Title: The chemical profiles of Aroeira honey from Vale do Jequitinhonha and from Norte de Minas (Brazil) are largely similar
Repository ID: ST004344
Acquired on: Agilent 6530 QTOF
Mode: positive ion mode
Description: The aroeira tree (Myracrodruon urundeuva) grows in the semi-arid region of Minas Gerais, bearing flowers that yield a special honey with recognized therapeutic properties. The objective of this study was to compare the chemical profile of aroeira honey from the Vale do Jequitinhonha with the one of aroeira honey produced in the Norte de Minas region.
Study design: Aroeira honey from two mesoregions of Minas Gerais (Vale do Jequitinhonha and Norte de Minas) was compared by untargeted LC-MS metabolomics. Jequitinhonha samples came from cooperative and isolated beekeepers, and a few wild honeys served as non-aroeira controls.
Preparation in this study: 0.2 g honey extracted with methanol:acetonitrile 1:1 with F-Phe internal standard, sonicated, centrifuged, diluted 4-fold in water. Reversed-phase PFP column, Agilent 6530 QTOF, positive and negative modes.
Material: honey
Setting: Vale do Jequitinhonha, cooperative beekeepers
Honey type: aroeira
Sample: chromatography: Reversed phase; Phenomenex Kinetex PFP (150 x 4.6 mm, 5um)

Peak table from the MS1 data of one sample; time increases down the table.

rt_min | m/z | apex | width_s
3.74 | 315.156 | 1.4e3 | 22
3.74 | 274.092 | 1.1e3 | 3
3.76 | 152.982 | 1.5e3 | 5
3.77 | 111.047 | 1.2e3 | 10
3.78 | 116.934 | 1.0e3 | 3
3.80 | 441.800 | 1.2e3 | 4
3.81 | 129.054 | 1.5e3 | 6
3.82 | 279.159 | 2.0e3 | 44
3.82 | 122.965 | 1.8e3 | 13
3.82 | 116.071 | 1.8e3 | 11
3.82 | 382.149 | 1.1e3 | 4
3.82 | 109.101 | 1.0e3 | 18
3.82 | 122.056 | 1.2e3 | 9
3.83 | 134.941 | 9.9e2 | 14
3.84 | 275.111 | 2.5e3 | 10
3.84 | 316.992 | 1.5e3 | 7
3.84 | 152.985 | 1.2e3 | 3
3.84 | 144.982 | 1.2e3 | 8
3.84 | 226.070 | 1.0e3 | 9
3.85 | 275.109 | 2.8e3 | 9
3.86 | 152.071 | 1.3e3 | 9
3.86 | 392.286 | 1.1e3 | 6
3.86 | 371.315 | 1.0e3 | 6
3.87 | 149.060 | 1.4e3 | 7
3.87 | 419.316 | 1.3e3 | 8
3.87 | 235.013 | 1.1e3 | 21
3.87 | 123.117 | 1.0e3 | 3
3.89 | 122.969 | 1.6e3 | 6
3.89 | 122.055 | 1.0e3 | 12
3.89 | 180.973 | 1.0e3 | 10
3.90 | 267.058 | 1.4e3 | 4
3.90 | 150.980 | 1.0e3 | 7
3.90 | 193.932 | 1.0e3 | 3
3.91 | 361.114 | 1.1e3 | 4
3.92 | 114.949 | 1.5e3 | 6
3.93 | 219.048 | 1.8e3 | 11
3.94 | 339.128 | 2.1e3 | 19
3.94 | 167.998 | 1.3e3 | 6
3.95 | 232.133 | 3.4e3 | 43
3.95 | 273.185 | 1.3e3 | 13
3.98 | 122.965 | 1.7e3 | 7
3.99 | 122.096 | 2.1e3 | 9
3.99 | 109.943 | 1.9e3 | 6
3.99 | 107.070 | 1.3e3 | 5
3.99 | 125.927 | 1.1e3 | 3
4.01 | 149.064 | 1.3e3 | 2
4.01 | 254.994 | 9.9e2 | 13
4.02 | 104.009 | 1.5e3 | 14
4.02 | 126.969 | 1.3e3 | 5
4.03 | 127.073 | 1.1e3 | 13
4.04 | 301.193 | 9.8e2 | 6
4.05 | 179.072 | 1.2e3 | 10
4.05 | 271.263 | 1.1e3 | 6
4.05 | 273.183 | 1.1e3 | 6
4.06 | 170.997 | 1.7e3 | 19
4.06 | 140.984 | 1.1e3 | 11
4.07 | 241.945 | 2.0e3 | 17
4.07 | 105.035 | 1.0e3 | 9
4.08 | 234.148 | 1.3e3 | 38
4.08 | 255.269 | 9.8e2 | 12
4.09 | 342.154 | 1.2e3 | 21
4.09 | 250.087 | 1.1e3 | 47
4.10 | 102.128 | 1.3e3 | 21
4.11 | 392.289 | 1.1e3 | 25
4.12 | 180.974 | 1.1e3 | 6
4.13 | 353.302 | 1.5e3 | 4
4.14 | 113.035 | 3.6e3 | 8
4.14 | 145.049 | 1.4e3 | 16
4.17 | 174.968 | 1.0e3 | 8
4.18 | 267.061 | 1.2e3 | 4
4.19 | 275.111 | 2.0e3 | 10
4.19 | 161.059 | 1.8e3 | 6
4.19 | 122.057 | 1.1e3 | 7
4.20 | 179.071 | 1.2e3 | 7
4.20 | 337.043 | 1.0e3 | 10
4.21 | 156.981 | 3.5e3 | 8
4.21 | 133.927 | 1.8e3 | 15
4.21 | 152.981 | 1.5e3 | 24
4.21 | 141.957 | 1.4e3 | 8
4.21 | 140.986 | 1.1e3 | 17
4.21 | 135.082 | 1.1e3 | 8
4.22 | 329.083 | 1.3e3 | 5
4.22 | 337.047 | 1.1e3 | 11
4.24 | 174.992 | 1.3e3 | 20
4.24 | 419.314 | 1.2e3 | 29
4.24 | 169.004 | 9.9e2 | 5
4.25 | 113.964 | 2.7e3 | 19
4.25 | 122.965 | 1.3e3 | 8
4.25 | 241.029 | 1.1e3 | 17
4.25 | 185.042 | 1.1e3 | 13
4.25 | 109.945 | 1.3e3 | 5
4.28 | 115.039 | 1.8e3 | 21
4.28 | 275.108 | 1.1e3 | 6
4.29 | 137.063 | 3.5e3 | 8
4.29 | 138.964 | 2.7e3 | 98
4.29 | 136.097 | 1.2e3 | 3
4.30 | 141.003 | 1.3e3 | 11
4.31 | 166.959 | 1.8e3 | 57
4.31 | 152.979 | 1.0e3 | 4
4.32 | 243.942 | 1.0e3 | 16
4.33 | 122.096 | 2.1e3 | 6
4.33 | 122.054 | 1.1e3 | 19
4.34 | 109.944 | 1.9e3 | 4
4.34 | 149.063 | 1.5e3 | 8
4.35 | 125.927 | 1.2e3 | 7
4.36 | 109.102 | 9.9e2 | 11
4.37 | 130.991 | 1.1e3 | 4
4.38 | 175.920 | 1.3e3 | 13
4.38 | 124.041 | 1.1e3 | 8
4.38 | 167.032 | 1.0e3 | 4
4.40 | 166.960 | 1.5e3 | 4
4.41 | 339.128 | 1.7e3 | 9
4.41 | 180.974 | 1.0e3 | 8
4.43 | 126.055 | 1.5e3 | 9
4.43 | 104.107 | 1.2e3 | 3
4.45 | 114.062 | 1.1e3 | 11
4.46 | 174.992 | 1.7e3 | 19
4.47 | 120.954 | 2.4e3 | 84
4.47 | 166.958 | 1.7e3 | 21
4.47 | 126.949 | 1.1e3 | 14
4.50 | 134.894 | 1.9e3 | 14
4.51 | 146.061 | 1.2e3 | 5
4.51 | 126.968 | 1.1e3 | 17
4.52 | 308.111 | 1.0e3 | 3
4.52 | 129.055 | 1.2e3 | 12
4.52 | 142.907 | 1.1e3 | 5
4.53 | 132.102 | 2.0e3 | 11
4.53 | 245.078 | 1.5e3 | 2
4.53 | 273.218 | 1.2e3 | 4
4.53 | 325.273 | 1.2e3 | 5
4.53 | 161.096 | 1.0e3 | 5
4.53 | 330.175 | 9.9e2 | 6
4.54 | 122.097 | 3.9e3 | 3
4.54 | 297.241 | 2.9e3 | 5
4.54 | 329.174 | 2.6e3 | 5
4.54 | 279.159 | 2.4e3 | 35
4.54 | 109.943 | 2.1e3 | 3
4.54 | 167.034 | 1.6e3 | 11
4.54 | 273.184 | 1.6e3 | 14
4.54 | 125.927 | 1.5e3 | 3
4.54 | 255.269 | 1.5e3 | 5
4.55 | 315.157 | 2.7e3 | 5
4.55 | 371.318 | 1.1e3 | 22
4.56 | 329.170 | 2.7e3 | 4
4.56 | 271.265 | 1.4e3 | 4
4.56 | 924.013 | 1.2e3 | 8
4.58 | 316.995 | 1.3e3 | 18
4.58 | 175.919 | 1.1e3 | 4
4.58 | 102.943 | 9.8e2 | 7
4.58 | 381.145 | 3.3e3 | 192
4.58 | 134.943 | 1.1e3 | 5
4.59 | 116.931 | 1.5e3 | 9
4.59 | 193.930 | 1.3e3 | 14
4.61 | 258.134 | 1.5e3 | 14
4.61 | 125.024 | 1.2e3 | 7
4.61 | 943.989 | 9.8e2 | 8
4.62 | 325.271 | 1.4e3 | 2
4.63 | 166.959 | 1.4e3 | 26
4.63 | 382.145 | 1.2e3 | 13
4.63 | 180.974 | 1.0e3 | 22
4.66 | 295.162 | 1.2e3 | 3
4.66 | 106.971 | 1.2e3 | 4
4.66 | 119.036 | 1.1e3 | 7
4.66 | 114.948 | 1.1e3 | 13
4.67 | 234.149 | 1.2e3 | 30
4.67 | 141.003 | 1.1e3 | 14
4.67 | 124.040 | 1.0e3 | 7
4.68 | 109.945 | 2.1e3 | 3
4.69 | 122.097 | 2.4e3 | 4
4.69 | 125.926 | 1.0e3 | 5
4.70 | 353.303 | 1.4e3 | 19
4.70 | 124.042 | 1.0e3 | 4
4.71 | 137.965 | 1.3e3 | 7
4.72 | 315.158 | 1.3e3 | 6
4.74 | 140.998 | 1.1e3 | 2
4.75 | 232.134 | 3.2e3 | 65
4.75 | 127.073 | 1.1e3 | 20
4.76 | 134.942 | 9.9e2 | 7
4.77 | 241.944 | 2.3e3 | 48
4.77 | 278.150 | 1.2e3 | 10
4.77 | 298.129 | 1.1e3 | 6
4.78 | 278.147 | 1.2e3 | 9
4.78 | 441.300 | 1.0e3 | 11
4.79 | 140.958 | 2.1e3 | 12
4.79 | 392.290 | 1.1e3 | 11
4.79 | 308.113 | 2.7e3 | 20
4.79 | 193.929 | 1.1e3 | 33
4.80 | 345.138 | 3.6e3 | 23
4.80 | 280.119 | 2.4e3 | 16
4.80 | 276.192 | 2.1e3 | 4
4.80 | 112.956 | 2.0e3 | 7
4.80 | 316.999 | 1.1e3 | 6
4.80 | 175.919 | 1.1e3 | 17
4.80 | 142.906 | 1.1e3 | 14
4.80 | 270.965 | 9.9e2 | 5
4.81 | 144.102 | 1.8e3 | 28
4.82 | 167.034 | 1.9e3 | 26
4.82 | 328.130 | 1.9e3 | 19
4.82 | 204.059 | 1.3e3 | 5
4.82 | 236.148 | 1.0e3 | 8
4.84 | 300.144 | 1.7e3 | 7
4.84 | 309.120 | 1.2e3 | 19
4.85 | 122.096 | 3.4e3 | 3
4.85 | 125.928 | 1.7e3 | 3
4.85 | 174.992 | 1.4e3 | 25
4.85 | 122.055 | 1.3e3 | 17
4.86 | 109.944 | 2.7e3 | 3
4.86 | 148.041 | 1.6e3 | 6
4.86 | 151.030 | 1.0e3 | 4
4.86 | 325.272 | 1.0e3 | 13
4.87 | 316.994 | 1.2e3 | 18
4.87 | 109.101 | 1.2e3 | 5
4.88 | 237.088 | 3.6e3 | 9
4.88 | 179.070 | 1.2e3 | 7
4.88 | 219.076 | 1.1e3 | 9
4.88 | 135.082 | 1.0e3 | 3
4.89 | 128.049 | 1.1e3 | 6
4.89 | 255.268 | 1.1e3 | 8
4.89 | 156.961 | 1.0e3 | 6
4.90 | 103.056 | 1.0e3 | 5
4.90 | 342.155 | 9.9e2 | 13
4.91 | 229.155 | 3.4e3 | 55
4.91 | 149.061 | 1.5e3 | 4
4.92 | 111.046 | 1.7e3 | 3
4.92 | 943.986 | 1.2e3 | 8
4.92 | 126.967 | 1.0e3 | 16
4.93 | 330.088 | 1.4e3 | 4
4.95 | 366.116 | 2.0e3 | 22
4.95 | 298.129 | 1.2e3 | 17
4.95 | 133.104 | 1.1e3 | 9
4.95 | 152.903 | 2.2e3 | 75
4.95 | 166.060 | 1.8e3 | 5
4.96 | 316.140 | 1.2e3 | 16
4.97 | 371.315 | 1.1e3 | 5
4.98 | 282.134 | 2.9e3 | 25
4.98 | 120.053 | 2.5e3 | 7
4.99 | 107.049 | 3.0e3 | 8
4.99 | 108.081 | 1.2e3 | 6
4.99 | 259.136 | 1.1e3 | 8
5.00 | 137.060 | 2.8e3 | 11
5.00 | 118.066 | 2.6e3 | 6
5.00 | 365.107 | 2.4e3 | 11
5.00 | 300.144 | 2.3e3 | 16
5.00 | 220.028 | 1.5e3 | 9
5.00 | 441.803 | 1.3e3 | 76
5.00 | 152.982 | 1.2e3 | 15
5.01 | 103.055 | 1.9e3 | 5
5.01 | 226.046 | 1.1e3 | 10
5.01 | 241.029 | 9.9e2 | 10
5.01 | 109.066 | 2.0e3 | 10
5.02 | 122.025 | 1.3e3 | 5
5.02 | 122.063 | 9.9e2 | 5
5.03 | 133.927 | 2.2e3 | 25
5.03 | 126.949 | 1.3e3 | 42
5.03 | 158.003 | 1.3e3 | 5
5.04 | 122.097 | 2.8e3 | 3
5.04 | 122.965 | 2.3e3 | 4
5.04 | 109.943 | 1.9e3 | 3
5.04 | 125.929 | 1.1e3 | 4
5.04 | 303.146 | 9.8e2 | 6
5.05 | 315.158 | 1.9e3 | 6
5.05 | 441.298 | 1.3e3 | 30
5.05 | 280.115 | 1.1e3 | 10
5.06 | 180.979 | 1.1e3 | 4
5.06 | 179.074 | 1.1e3 | 5
5.06 | 157.009 | 1.1e3 | 5
5.06 | 231.141 | 1.1e3 | 17
5.06 | 116.930 | 1.1e3 | 6
5.06 | 180.070 | 1.0e3 | 3
5.06 | 314.093 | 1.0e3 | 9
5.08 | 316.138 | 2.3e3 | 20
5.08 | 133.929 | 1.5e3 | 5
5.10 | 328.132 | 1.0e3 | 3
5.11 | 329.175 | 1.4e3 | 7
5.11 | 198.931 | 9.9e2 | 16
5.12 | 371.319 | 9.9e2 | 6
5.12 | 116.933 | 1.6e3 | 8
5.12 | 341.266 | 1.0e3 | 6
5.13 | 115.038 | 1.4e3 | 10
5.13 | 152.980 | 1.3e3 | 17
5.13 | 126.967 | 9.8e2 | 16
5.14 | 295.159 | 3.0e3 | 20
5.14 | 248.150 | 2.9e3 | 20
5.14 | 342.154 | 1.1e3 | 6
5.14 | 134.941 | 1.1e3 | 3
5.15 | 150.092 | 3.0e3 | 6
5.15 | 275.109 | 2.5e3 | 7
5.15 | 134.893 | 1.6e3 | 25
5.15 | 137.964 | 1.5e3 | 27
5.15 | 219.048 | 1.4e3 | 10
5.17 | 316.997 | 1.0e3 | 13
5.17 | 303.147 | 1.3e3 | 5
5.18 | 122.096 | 3.5e3 | 3
5.18 | 329.172 | 2.4e3 | 6
5.18 | 109.944 | 1.7e3 | 4
5.18 | 255.270 | 1.3e3 | 6
5.18 | 179.071 | 1.3e3 | 17
5.18 | 245.079 | 9.8e2 | 6
5.19 | 273.185 | 1.8e3 | 6
5.19 | 111.045 | 1.1e3 | 18
5.21 | 232.135 | 3.1e3 | 17
5.21 | 161.063 | 2.6e3 | 33
5.21 | 122.053 | 1.2e3 | 7
5.22 | 244.940 | 1.8e3 | 4
5.22 | 125.024 | 1.9e3 | 27
5.22 | 116.070 | 1.1e3 | 9
5.23 | 391.285 | 4.2e3 | 152
5.23 | 506.185 | 2.2e3 | 13
5.23 | 127.073 | 1.2e3 | 8
5.23 | 154.974 | 9.8e2 | 10
5.24 | 189.065 | 1.1e3 | 5
5.25 | 263.240 | 9.9e2 | 5
5.26 | 114.947 | 1.1e3 | 4
5.27 | 286.092 | 1.0e3 | 12
5.28 | 116.931 | 1.8e3 | 7
5.28 | 158.997 | 1.0e3 | 30
5.29 | 287.111 | 3.0e3 | 14
5.29 | 158.061 | 9.8e2 | 10
5.30 | 296.114 | 1.2e3 | 7
5.30 | 129.102 | 1.1e3 | 18
5.31 | 130.064 | 1.2e3 | 12
5.31 | 313.178 | 1.1e3 | 18
5.31 | 203.084 | 1.1e3 | 4
5.32 | 180.978 | 1.1e3 | 17
5.33 | 353.303 | 1.5e3 | 44
5.33 | 175.086 | 1.2e3 | 6
5.33 | 109.945 | 2.3e3 | 3
5.33 | 125.926 | 1.3e3 | 3
5.34 | 121.029 | 3.6e3 | 7
5.34 | 122.096 | 2.8e3 | 3
5.34 | 161.060 | 2.3e3 | 19
5.34 | 138.091 | 1.6e3 | 5
5.34 | 255.268 | 1.3e3 | 6
5.34 | 107.069 | 1.2e3 | 4
5.34 | 309.204 | 1.1e3 | 3
5.35 | 273.183 | 1.6e3 | 5
5.35 | 371.315 | 1.1e3 | 19
5.35 | 579.292 | 1.1e3 | 3
5.36 | 241.155 | 3.5e3 | 23
5.36 | 279.160 | 2.4e3 | 18
5.36 | 109.102 | 1.3e3 | 5
5.36 | 422.326 | 1.0e3 | 22
5.37 | 315.156 | 2.4e3 | 8
5.37 | 122.055 | 1.4e3 | 13
5.37 | 141.959 | 1.3e3 | 37
5.37 | 158.153 | 1.1e3 | 9
5.37 | 105.035 | 1.0e3 | 4
5.38 | 297.241 | 2.7e3 | 7
5.38 | 943.993 | 2.0e3 | 7
5.38 | 136.062 | 1.3e3 | 12
5.38 | 141.002 | 1.2e3 | 10
5.38 | 106.972 | 1.0e3 | 16
5.38 | 120.907 | 1.0e3 | 8
5.39 | 414.270 | 2.5e3 | 79
5.39 | 329.173 | 2.2e3 | 10
5.39 | 152.981 | 1.6e3 | 20
5.39 | 111.044 | 1.2e3 | 12
5.39 | 233.157 | 2.0e3 | 4
5.40 | 110.010 | 1.6e3 | 7
5.40 | 166.959 | 1.6e3 | 19
5.40 | 273.185 | 1.4e3 | 14
5.40 | 129.056 | 1.2e3 | 11
5.40 | 273.220 | 1.2e3 | 12
5.42 | 219.048 | 1.3e3 | 10
5.43 | 438.196 | 1.4e3 | 12
5.43 | 114.952 | 1.3e3 | 4
5.44 | 182.997 | 1.5e3 | 6
5.44 | 145.050 | 1.0e3 | 9
5.44 | 237.088 | 2.7e3 | 7
5.44 | 128.049 | 1.5e3 | 6
5.44 | 259.070 | 1.2e3 | 4
5.44 | 118.065 | 1.2e3 | 5
5.45 | 271.204 | 1.1e3 | 3
5.45 | 430.155 | 1.0e3 | 5
5.45 | 316.998 | 1.0e3 | 7
5.47 | 478.388 | 1.1e3 | 5
5.49 | 122.097 | 3.1e3 | 3
5.49 | 312.144 | 2.5e3 | 6
5.49 | 167.034 | 1.8e3 | 44
5.50 | 393.298 | 2.8e3 | 73
5.50 | 244.940 | 2.0e3 | 7
5.50 | 149.058 | 1.8e3 | 5
5.50 | 109.944 | 1.6e3 | 4
5.51 | 121.030 | 2.5e3 | 7
5.51 | 303.150 | 1.2e3 | 2
5.51 | 148.039 | 1.2e3 | 11
5.51 | 325.272 | 1.1e3 | 22
5.51 | 250.087 | 1.0e3 | 23
5.52 | 456.208 | 2.9e3 | 15
5.52 | 113.024 | 1.3e3 | 14
5.52 | 341.267 | 1.3e3 | 5
5.52 | 299.114 | 1.2e3 | 4
5.52 | 254.998 | 9.9e2 | 8
5.53 | 419.317 | 1.2e3 | 18
5.53 | 138.054 | 1.1e3 | 8
5.53 | 324.145 | 9.9e2 | 5
5.54 | 316.143 | 9.8e2 | 5
5.55 | 365.106 | 1.5e3 | 15
5.55 | 326.124 | 1.1e3 | 7
5.55 | 234.152 | 1.2e3 | 10
